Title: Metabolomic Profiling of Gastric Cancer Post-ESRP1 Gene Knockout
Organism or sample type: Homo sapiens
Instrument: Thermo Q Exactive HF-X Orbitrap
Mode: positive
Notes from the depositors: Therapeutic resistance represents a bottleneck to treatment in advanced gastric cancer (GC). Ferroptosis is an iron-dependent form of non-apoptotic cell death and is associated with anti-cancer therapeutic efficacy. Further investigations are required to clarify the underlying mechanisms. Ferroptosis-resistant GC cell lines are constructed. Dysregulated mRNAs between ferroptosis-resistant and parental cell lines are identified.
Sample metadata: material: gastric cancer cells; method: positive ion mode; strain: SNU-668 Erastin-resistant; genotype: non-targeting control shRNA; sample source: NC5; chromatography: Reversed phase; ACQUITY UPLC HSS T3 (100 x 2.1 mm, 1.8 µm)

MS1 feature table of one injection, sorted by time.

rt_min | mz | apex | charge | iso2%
7.54 | 381.2510 | 5.5e7 | - | -
7.54 | 402.2786 | 1.4e7 | 1 | -
7.56 | 187.0562 | 3.2e7 | 1 | -
7.56 | 340.2244 | 1.7e7 | 1 | 46
7.56 | 201.0638 | 2.4e8 | 1 | 48
7.56 | 141.0064 | 2.3e8 | 1 | 46
7.56 | 263.9886 | 1.6e8 | 1 | 91
7.56 | 160.0373 | 1.4e8 | 1 | 42
7.56 | 182.0328 | 1.3e8 | - | -
7.56 | 220.0947 | 1.0e8 | 1 | 54
7.56 | 244.9577 | 1.0e8 | 1 | 88
7.56 | 283.0194 | 5.6e7 | 1 | 84
7.56 | 267.9828 | 4.5e7 | 1 | 15
7.56 | 400.2819 | 3.8e7 | 1 | -
7.56 | 82.0143 | 3.5e7 | - | -
7.56 | 178.0478 | 3.5e7 | 1 | 53
7.56 | 159.0169 | 3.4e7 | 1 | 50
7.56 | 248.9520 | 3.2e7 | 1 | 18
7.56 | 338.2088 | 2.7e7 | 1 | 38
7.56 | 142.0072 | 2.7e7 | - | -
7.56 | 125.0379 | 2.6e7 | - | -
7.56 | 383.2477 | 2.4e7 | 1 | -
7.56 | 99.9802 | 2.2e7 | 1 | 37
7.56 | 419.9654 | 2.1e7 | 1 | 83
7.56 | 382.2535 | 2.1e7 | - | -
7.56 | 255.9568 | 2.0e7 | 1 | 42
7.56 | 74.0326 | 2.0e7 | - | -
7.56 | 183.0331 | 1.7e7 | - | -
7.56 | 316.0141 | 1.5e7 | 1 | 51
7.56 | 236.9260 | 1.5e7 | 1 | 44
7.57 | 94.0455 | 7.6e8 | 1 | -
7.57 | 73.5323 | 1.4e8 | - | -
7.57 | 110.0089 | 8.1e7 | - | -
7.57 | 184.0301 | 6.2e7 | 1 | 11
7.57 | 179.0682 | 1.5e7 | - | -
7.57 | 287.0137 | 1.5e7 | 1 | 20
7.59 | 124.0412 | 3.5e7 | 1 | -
7.60 | 82.5376 | 5.9e8 | - | -
7.60 | 83.5363 | 9.0e7 | - | -
7.60 | 73.5323 | 2.8e8 | - | -
